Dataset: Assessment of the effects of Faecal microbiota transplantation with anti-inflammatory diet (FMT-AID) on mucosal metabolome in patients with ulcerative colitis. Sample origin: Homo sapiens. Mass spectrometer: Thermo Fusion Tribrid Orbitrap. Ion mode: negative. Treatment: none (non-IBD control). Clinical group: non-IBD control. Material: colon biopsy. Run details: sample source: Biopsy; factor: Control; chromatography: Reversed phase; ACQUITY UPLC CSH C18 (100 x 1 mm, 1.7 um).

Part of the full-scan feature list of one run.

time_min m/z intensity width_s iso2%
12.36 226.996 2.4e4 66 -
12.36 322.115 1.7e4 97 -
12.38 279.867 6.7e4 49 -
12.38 253.919 2.8e4 54 -
12.41 119.947 1.5e5 82 -
12.41 238.932 5.6e4 89 -
12.44 136.863 1.7e5 40 -
12.44 174.887 5.9e4 90 -
12.44 273.832 5.2e4 66 -
12.44 136.964 2.9e4 71 -
12.44 115.923 2.5e4 33 -
12.44 331.847 2.3e4 42 -
12.44 240.929 2.0e4 94 -
12.44 238.937 1.7e4 61 -
12.47 271.835 1.6e5 64 -
12.47 235.858 6.8e4 52 -
12.47 170.944 2.0e4 101 -
12.47 296.891 1.8e4 57 -
12.50 193.952 4.6e4 62 -
12.50 346.056 3.0e4 55 -
12.50 138.860 2.9e4 61 -
12.50 173.829 2.4e4 52 -
12.50 257.007 1.9e4 73 -
12.50 150.947 1.8e4 84 -
12.53 116.930 6.6e4 26 -
12.53 150.889 2.2e4 57 -
12.56 131.951 2.1e4 66 -
12.56 216.937 1.9e4 89 -
12.59 169.834 2.3e5 47 -
12.59 167.837 2.0e5 56 -
12.59 269.838 1.6e5 66 -
12.59 171.832 8.4e4 47 -
12.59 281.864 4.8e4 57 -
12.59 154.898 4.6e4 75 -
12.59 438.567 2.3e4 52 -
12.59 228.903 1.7e4 71 -
12.62 138.980 3.7e4 62 -
12.62 176.884 1.9e4 89 -
12.65 315.834 7.6e4 82 -
12.65 490.818 3.6e4 50 -
12.65 271.930 2.0e4 61 -
12.67 193.857 9.9e4 57 -
12.67 213.915 6.8e4 61 -
12.67 157.899 2.3e4 59 -
12.67 205.883 2.1e4 64 -
12.70 203.886 1.3e5 64 -
12.70 191.860 9.5e4 63 -
12.70 177.957 9.2e4 61 -
12.70 219.952 5.2e4 63 -
12.73 211.918 2.2e5 59 -
12.76 201.889 2.3e5 62 -
12.79 221.843 2.7e5 77 -
12.79 289.934 2.3e4 54 -
12.79 220.845 2.3e4 71 -
12.82 167.928 2.6e4 59 -
12.82 222.947 1.7e4 66 -
12.85 267.848 2.3e5 75 -
12.85 122.894 1.3e5 68 -
12.85 177.845 9.1e4 56 -
12.85 628.071 3.7e4 77 -
12.88 179.842 8.3e4 52 -
12.88 94.925 7.0e4 72 -
12.88 261.813 4.0e4 63 -
12.88 195.854 3.4e4 57 -
12.91 92.928 1.2e5 73 -
12.91 163.847 9.2e4 56 -
12.91 223.840 4.5e4 70 -
12.91 124.891 3.6e4 68 -
12.93 164.836 1.3e5 70 -
12.93 325.537 3.7e4 66 -
12.93 181.839 2.4e4 51 -
12.93 260.816 2.1e4 64 -
12.96 217.850 2.5e4 71 -
12.96 141.868 1.8e4 75 -
12.96 129.867 1.7e4 61 -
12.99 125.873 1.9e5 68 -
12.99 157.863 1.3e5 61 -
12.99 161.850 1.0e5 56 -
12.99 159.860 6.7e4 61 -
12.99 256.822 6.0e4 64 -
12.99 158.847 2.6e4 68 -
12.99 164.897 2.0e4 9 -
13.02 203.844 7.4e4 56 -
13.02 652.083 2.0e4 63 -
13.02 196.811 2.0e4 44 -
13.02 477.566 1.7e4 56 -
13.05 165.844 2.8e4 52 -
13.08 127.870 1.2e5 68 -
13.08 187.874 1.0e5 66 -
13.08 258.819 5.7e4 66 -
13.08 211.831 3.6e4 52 -
13.11 189.871 7.2e4 63 -
13.11 253.827 5.8e4 64 -
13.11 198.808 2.4e4 40 -
13.11 208.837 2.3e4 52 -
13.14 221.852 6.8e4 44 97
13.14 193.816 5.2e4 49 -
13.16 317.831 4.8e4 80 -
13.16 269.845 4.0e4 70 -
13.16 225.846 1.8e4 47 -
13.19 297.862 1.8e4 75 -
13.31 135.031 7.3e4 85 -
13.40 116.926 1.7e4 35 -
13.52 205.936 3.9e4 68 -
